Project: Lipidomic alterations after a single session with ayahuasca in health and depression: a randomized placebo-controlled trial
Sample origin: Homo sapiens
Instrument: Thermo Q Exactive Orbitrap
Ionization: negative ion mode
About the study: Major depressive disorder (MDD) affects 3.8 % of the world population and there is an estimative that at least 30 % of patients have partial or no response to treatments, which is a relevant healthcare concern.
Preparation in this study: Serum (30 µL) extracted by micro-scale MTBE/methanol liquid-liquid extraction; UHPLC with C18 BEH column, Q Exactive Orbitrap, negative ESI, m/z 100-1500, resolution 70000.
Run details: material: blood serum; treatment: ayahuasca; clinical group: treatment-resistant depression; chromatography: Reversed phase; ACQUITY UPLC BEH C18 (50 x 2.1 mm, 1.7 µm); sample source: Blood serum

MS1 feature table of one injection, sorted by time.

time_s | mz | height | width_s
792 | 307.998 | 2.3e5 | 11
792 | 257.052 | 2.2e5 | 22
792 | 479.323 | 2.1e5 | 6
793 | 198.976 | 4.3e5 | 13
793 | 443.045 | 3.1e5 | 16
793 | 441.942 | 2.7e5 | 18
793 | 365.956 | 2.6e5 | 11
793 | 449.098 | 2.2e5 | 6
793 | 285.098 | 2.2e5 | 6
793 | 258.023 | 1.6e5 | 6
793 | 403.234 | 2.8e5 | 14
793 | 140.972 | 2.5e5 | 32
793 | 101.061 | 2.4e5 | 8
793 | 345.192 | 2.3e5 | 14
793 | 127.996 | 2.3e5 | 15
793 | 229.072 | 2.1e5 | 13
793 | 169.017 | 2.1e5 | 7
793 | 447.224 | 2.0e5 | 6
794 | 359.939 | 4.3e5 | 23
794 | 208.935 | 4.3e5 | 18
794 | 141.022 | 3.8e5 | 15
794 | 125.043 | 3.2e5 | 18
794 | 225.995 | 2.6e5 | 13
794 | 247.119 | 2.2e5 | 18
795 | 258.984 | 4.6e5 | 44
795 | 380.033 | 3.9e5 | 26
795 | 602.974 | 3.9e5 | 11
795 | 193.962 | 3.7e5 | 27
795 | 243.087 | 3.6e5 | 92
795 | 551.032 | 3.2e5 | 13
795 | 225.038 | 2.9e5 | 9
795 | 337.142 | 2.0e5 | 7
795 | 440.965 | 5.3e5 | 18
795 | 300.081 | 5.0e5 | 24
795 | 483.002 | 3.9e5 | 13
795 | 332.920 | 3.9e5 | 22
795 | 543.283 | 3.5e5 | 9
795 | 146.054 | 2.8e5 | 20
795 | 416.920 | 2.3e5 | 13
795 | 301.202 | 2.2e5 | 8
795 | 473.239 | 1.8e5 | 9
796 | 239.054 | 4.8e5 | 10
796 | 546.019 | 3.7e5 | 16
796 | 402.997 | 3.6e5 | 14
796 | 433.208 | 2.5e5 | 5
796 | 937.897 | 2.2e5 | 10
796 | 242.221 | 2.2e5 | 5
797 | 169.051 | 3.8e5 | 21
797 | 547.990 | 3.6e5 | 15
797 | 171.066 | 3.4e5 | 25
797 | 286.003 | 2.8e5 | 18
797 | 203.009 | 2.7e5 | 19
797 | 244.044 | 2.4e5 | 11
797 | 328.885 | 2.1e5 | 10
797 | 146.969 | 2.0e5 | 6
797 | 529.038 | 1.9e5 | 5
798 | 750.544 | 5.3e5 | 8
798 | 452.294 | 5.1e5 | 14
798 | 309.032 | 5.1e5 | 29
798 | 254.961 | 4.3e5 | 19
798 | 274.971 | 3.8e5 | 13
798 | 197.082 | 3.6e5 | 11
798 | 389.077 | 3.5e5 | 19
798 | 151.040 | 2.8e5 | 36
798 | 396.931 | 2.8e5 | 9
798 | 358.946 | 2.7e5 | 11
798 | 150.056 | 2.5e5 | 4
798 | 250.982 | 2.4e5 | 11
798 | 251.054 | 2.3e5 | 5
798 | 352.978 | 2.1e5 | 11
798 | 596.957 | 5.5e5 | 9
798 | 373.010 | 5.1e5 | 14
798 | 318.995 | 4.7e5 | 16
798 | 516.935 | 4.1e5 | 11
798 | 217.017 | 3.4e5 | 9
798 | 522.968 | 2.5e5 | 9
798 | 455.013 | 2.3e5 | 9
798 | 125.061 | 2.1e5 | 6
798 | 211.134 | 2.1e5 | 4
798 | 211.098 | 1.9e5 | 6
798 | 419.228 | 1.8e5 | 6
798 | 340.987 | 1.7e5 | 10
798 | 343.212 | 1.6e5 | 6
798 | 159.979 | 1.6e5 | 4
799 | 209.067 | 3.8e5 | 24
799 | 656.966 | 3.8e5 | 3
799 | 615.324 | 3.7e5 | 26
799 | 216.920 | 3.3e5 | 5
799 | 623.976 | 2.5e5 | 16
799 | 297.008 | 2.4e5 | 14
799 | 303.040 | 2.4e5 | 11
799 | 348.966 | 2.0e5 | 4
799 | 183.103 | 2.0e5 | 9
799 | 361.224 | 1.8e5 | 6
800 | 141.011 | 5.3e5 | 28
800 | 551.344 | 2.9e5 | 7
800 | 516.951 | 2.3e5 | 9
800 | 285.033 | 1.7e5 | 5
800 | 209.004 | 4.9e5 | 14
800 | 709.021 | 3.7e5 | 14
800 | 416.974 | 3.5e5 | 17
800 | 354.014 | 2.7e5 | 25
800 | 678.957 | 2.6e5 | 9
800 | 434.981 | 2.4e5 | 4
800 | 253.217 | 2.3e5 | 9
800 | 674.925 | 2.1e5 | 8
801 | 492.961 | 3.8e5 | 17
801 | 342.949 | 3.7e5 | 16
801 | 357.968 | 2.9e5 | 12
801 | 386.983 | 2.7e5 | 9
801 | 433.019 | 2.0e5 | 6
801 | 260.982 | 1.9e5 | 4
801 | 375.203 | 1.6e5 | 6
802 | 141.023 | 5.4e5 | 21
802 | 351.016 | 3.7e5 | 9
802 | 560.989 | 2.9e5 | 14
802 | 188.972 | 2.9e5 | 11
802 | 900.595 | 2.6e5 | 6
802 | 592.970 | 2.1e5 | 6
802 | 276.943 | 2.0e5 | 9
802 | 412.951 | 1.8e5 | 10
802 | 312.973 | 1.6e5 | 6
803 | 291.008 | 5.3e5 | 16
803 | 383.014 | 5.0e5 | 15
803 | 688.988 | 3.6e5 | 13
803 | 424.952 | 3.3e5 | 13
803 | 376.954 | 2.8e5 | 16
803 | 418.935 | 2.8e5 | 6
803 | 464.970 | 2.4e5 | 6
803 | 199.061 | 2.4e5 | 20
803 | 256.946 | 2.4e5 | 9
803 | 412.896 | 2.4e5 | 7
803 | 434.932 | 5.3e5 | 12
803 | 613.002 | 4.1e5 | 10
803 | 519.031 | 3.7e5 | 19
803 | 205.962 | 3.2e5 | 14
803 | 196.952 | 2.9e5 | 12
804 | 361.989 | 3.7e5 | 18
804 | 580.969 | 3.4e5 | 16
804 | 832.913 | 3.1e5 | 8
804 | 395.983 | 2.5e5 | 7
804 | 255.949 | 2.5e5 | 13
804 | 367.997 | 2.4e5 | 11
804 | 336.952 | 2.0e5 | 7
804 | 187.134 | 1.4e5 | 4
805 | 558.988 | 5.4e5 | 9
805 | 427.002 | 5.0e5 | 11
805 | 129.976 | 4.5e5 | 6
805 | 610.995 | 3.9e5 | 20
805 | 462.969 | 3.7e5 | 9
805 | 819.595 | 3.4e5 | 15
805 | 183.033 | 2.9e5 | 21
805 | 336.932 | 2.9e5 | 5
805 | 576.948 | 2.1e5 | 4
805 | 672.935 | 5.1e5 | 11
805 | 738.960 | 4.2e5 | 12
805 | 204.026 | 3.8e5 | 21
805 | 301.002 | 3.5e5 | 18
805 | 189.980 | 3.1e5 | 24
805 | 510.918 | 3.0e5 | 7
805 | 692.998 | 2.8e5 | 7
805 | 385.002 | 2.7e5 | 19
805 | 122.061 | 2.1e5 | 12
806 | 541.973 | 5.5e5 | 12
806 | 472.969 | 5.3e5 | 17
806 | 554.972 | 5.1e5 | 11
806 | 754.937 | 5.1e5 | 12
806 | 428.915 | 4.5e5 | 13
806 | 434.948 | 4.2e5 | 17
806 | 618.977 | 3.6e5 | 10
806 | 552.970 | 3.5e5 | 12
806 | 336.966 | 3.2e5 | 19
806 | 216.984 | 3.2e5 | 17
806 | 418.970 | 3.2e5 | 9
806 | 220.011 | 2.9e5 | 16
806 | 229.045 | 2.7e5 | 5
806 | 270.975 | 2.7e5 | 5
806 | 227.092 | 2.2e5 | 6
807 | 509.005 | 4.0e5 | 10
807 | 219.999 | 3.7e5 | 18
807 | 636.975 | 3.4e5 | 9
807 | 814.944 | 3.3e5 | 8
807 | 498.966 | 3.2e5 | 9
807 | 502.988 | 2.7e5 | 13
807 | 492.246 | 1.9e5 | 8
808 | 830.920 | 3.7e5 | 8
808 | 584.991 | 3.2e5 | 8
808 | 206.980 | 3.1e5 | 13
808 | 363.008 | 2.8e5 | 19
808 | 508.937 | 2.5e5 | 6
808 | 535.956 | 2.2e5 | 7
808 | 666.916 | 1.9e5 | 4
808 | 860.993 | 1.9e5 | 18
808 | 590.939 | 5.0e5 | 10
808 | 748.920 | 4.1e5 | 10
808 | 345.034 | 3.9e5 | 15
808 | 778.587 | 3.9e5 | 10
808 | 542.992 | 3.7e5 | 15
808 | 502.028 | 3.5e5 | 14
808 | 536.271 | 3.4e5 | 10
808 | 365.137 | 3.3e5 | 8
808 | 785.007 | 3.1e5 | 14
808 | 467.205 | 3.0e5 | 6
808 | 630.958 | 3.0e5 | 4
808 | 450.198 | 2.7e5 | 9
808 | 382.982 | 2.5e5 | 5
808 | 352.918 | 2.5e5 | 4
808 | 236.971 | 2.4e5 | 19
808 | 525.020 | 2.2e5 | 9
808 | 264.161 | 1.9e5 | 12
808 | 415.197 | 1.4e5 | 5
809 | 234.976 | 5.2e5 | 30
809 | 314.980 | 4.8e5 | 26
809 | 605.024 | 4.6e5 | 12
809 | 536.974 | 4.2e5 | 13
809 | 157.035 | 3.8e5 | 8
809 | 575.954 | 3.0e5 | 8
809 | 417.249 | 2.5e5 | 18
809 | 331.176 | 2.5e5 | 13
809 | 276.931 | 2.4e5 | 10
809 | 419.228 | 2.2e5 | 14
809 | 287.114 | 1.8e5 | 15
809 | 158.939 | 1.4e5 | 4
810 | 518.966 | 5.1e5 | 12
810 | 524.023 | 4.3e5 | 12
810 | 622.005 | 4.1e5 | 20
810 | 425.040 | 3.2e5 | 15
810 | 763.013 | 2.8e5 | 7
810 | 617.959 | 2.6e5 | 12
810 | 125.097 | 2.2e5 | 6
810 | 438.198 | 1.8e5 | 14
810 | 379.153 | 1.4e5 | 9
811 | 459.000 | 5.1e5 | 13
811 | 224.993 | 4.6e5 | 26
811 | 494.224 | 3.1e5 | 11
811 | 451.211 | 3.0e5 | 7
811 | 459.260 | 2.9e5 | 15
811 | 675.994 | 2.5e5 | 10
811 | 751.568 | 2.5e5 | 15
811 | 508.240 | 2.3e5 | 16
811 | 411.179 | 2.3e5 | 12
811 | 403.234 | 2.1e5 | 12
811 | 517.301 | 2.1e5 | 7
811 | 525.247 | 1.9e5 | 12
811 | 303.145 | 1.5e5 | 7
811 | 467.312 | 4.4e5 | 4
811 | 687.572 | 3.2e5 | 13
811 | 389.218 | 2.2e5 | 13
811 | 173.045 | 1.7e5 | 13
812 | 473.275 | 3.5e5 | 7
812 | 489.270 | 2.9e5 | 15
812 | 343.176 | 2.8e5 | 10
812 | 433.244 | 2.7e5 | 3
812 | 327.181 | 2.2e5 | 14
812 | 496.240 | 2.2e5 | 6
812 | 691.973 | 2.2e5 | 13
812 | 478.229 | 2.1e5 | 7
812 | 159.976 | 2.0e5 | 8
812 | 473.239 | 1.8e5 | 8
812 | 552.266 | 1.8e5 | 15
812 | 515.323 | 1.4e5 | 9
813 | 674.993 | 5.2e5 | 13
813 | 375.203 | 2.8e5 | 18
813 | 594.314 | 2.6e5 | 12
813 | 501.307 | 2.3e5 | 11
813 | 391.198 | 2.2e5 | 10
813 | 449.097 | 1.9e5 | 21
813 | 534.255 | 1.9e5 | 12
813 | 301.166 | 1.7e5 | 12
814 | 221.999 | 4.1e5 | 17
814 | 785.007 | 1.9e5 | 6
814 | 543.283 | 1.5e5 | 14
814 | 531.317 | 2.9e5 | 7
814 | 315.181 | 1.5e5 | 7
815 | 125.900 | 2.9e5 | 4
815 | 503.286 | 2.4e5 | 8
815 | 405.213 | 1.4e5 | 10
815 | 401.181 | 1.3e5 | 10
816 | 174.992 | 5.4e5 | 24
816 | 264.946 | 4.3e5 | 20
816 | 317.197 | 2.6e5 | 3
816 | 433.208 | 2.6e5 | 10
816 | 421.051 | 2.1e5 | 7
816 | 475.291 | 1.6e5 | 4
816 | 512.235 | 1.5e5 | 5
816 | 217.090 | 5.5e5 | 13
816 | 475.254 | 2.1e5 | 14
816 | 216.978 | 1.9e5 | 8
816 | 340.203 | 1.9e5 | 9
816 | 492.245 | 1.5e5 | 6
816 | 605.354 | 1.2e5 | 7
817 | 445.244 | 3.1e5 | 13
817 | 447.224 | 2.5e5 | 12
817 | 275.150 | 2.2e5 | 17
817 | 509.252 | 1.8e5 | 6
817 | 371.171 | 1.6e5 | 9
817 | 363.203 | 1.5e5 | 10
817 | 362.016 | 1.4e5 | 7
818 | 197.963 | 3.8e5 | 7
818 | 125.900 | 2.7e5 | 7
818 | 257.052 | 1.8e5 | 12
818 | 361.223 | 1.6e5 | 14
818 | 700.980 | 1.4e5 | 5
818 | 353.137 | 1.3e5 | 7
819 | 399.239 | 2.3e5 | 4
819 | 487.254 | 2.0e5 | 10
819 | 444.262 | 1.5e5 | 5
819 | 198.113 | 1.4e5 | 4
819 | 409.163 | 1.3e5 | 5
819 | 136.863 | 3.1e5 | 13
819 | 217.021 | 2.3e5 | 7
819 | 477.271 | 1.4e5 | 10
819 | 230.028 | 1.2e5 | 12
819 | 413.218 | 1.1e5 | 7
820 | 216.989 | 4.9e5 | 7
820 | 141.023 | 4.0e5 | 15
820 | 217.023 | 1.9e5 | 8
820 | 285.207 | 1.3e5 | 6
820 | 267.124 | 9.6e4 | 5
821 | 438.968 | 1.5e5 | 7
821 | 216.969 | 1.4e5 | 7
821 | 276.958 | 1.0e5 | 5
821 | 341.233 | 9.8e4 | 8
822 | 141.011 | 3.8e5 | 10
822 | 127.897 | 2.4e5 | 13
822 | 116.921 | 1.7e5 | 4
822 | 359.084 | 1.6e5 | 6
822 | 282.252 | 8.8e4 | 4
822 | 138.860 | 8.3e4 | 4
822 | 125.900 | 2.8e5 | 10
822 | 366.033 | 1.6e5 | 7
822 | 415.197 | 1.6e5 | 6
822 | 627.018 | 1.3e5 | 10
822 | 224.023 | 1.3e5 | 5
823 | 171.027 | 2.0e5 | 6
823 | 141.024 | 1.5e5 | 6
823 | 122.033 | 1.2e5 | 16
823 | 271.192 | 1.1e5 | 12
824 | 216.916 | 3.7e5 | 7
824 | 247.014 | 2.5e5 | 8
824 | 141.012 | 2.4e5 | 9
824 | 434.933 | 1.1e5 | 5
825 | 174.002 | 2.7e5 | 8
825 | 434.920 | 3.4e5 | 5
825 | 674.913 | 1.1e5 | 4
826 | 200.945 | 5.5e5 | 7
826 | 358.934 | 4.2e5 | 4
826 | 117.019 | 3.7e5 | 7
826 | 282.948 | 2.3e5 | 4
826 | 440.938 | 2.1e5 | 4
826 | 516.922 | 2.0e5 | 4
826 | 142.012 | 1.1e5 | 20
826 | 257.212 | 1.0e5 | 14
826 | 260.954 | 9.7e4 | 4
827 | 352.917 | 4.0e5 | 5
827 | 178.963 | 3.9e5 | 5
827 | 178.951 | 1.8e5 | 7
827 | 592.909 | 1.2e5 | 4
827 | 213.016 | 1.1e5 | 7
828 | 201.997 | 1.1e5 | 6
828 | 298.247 | 8.4e4 | 12
828 | 148.970 | 2.5e5 | 10
830 | 214.833 | 8.9e4 | 7
830 | 251.981 | 8.5e4 | 6
831 | 310.948 | 9.1e4 | 7
831 | 843.595 | 9.6e4 | 6
832 | 212.835 | 8.5e4 | 8
833 | 125.900 | 2.1e5 | 4
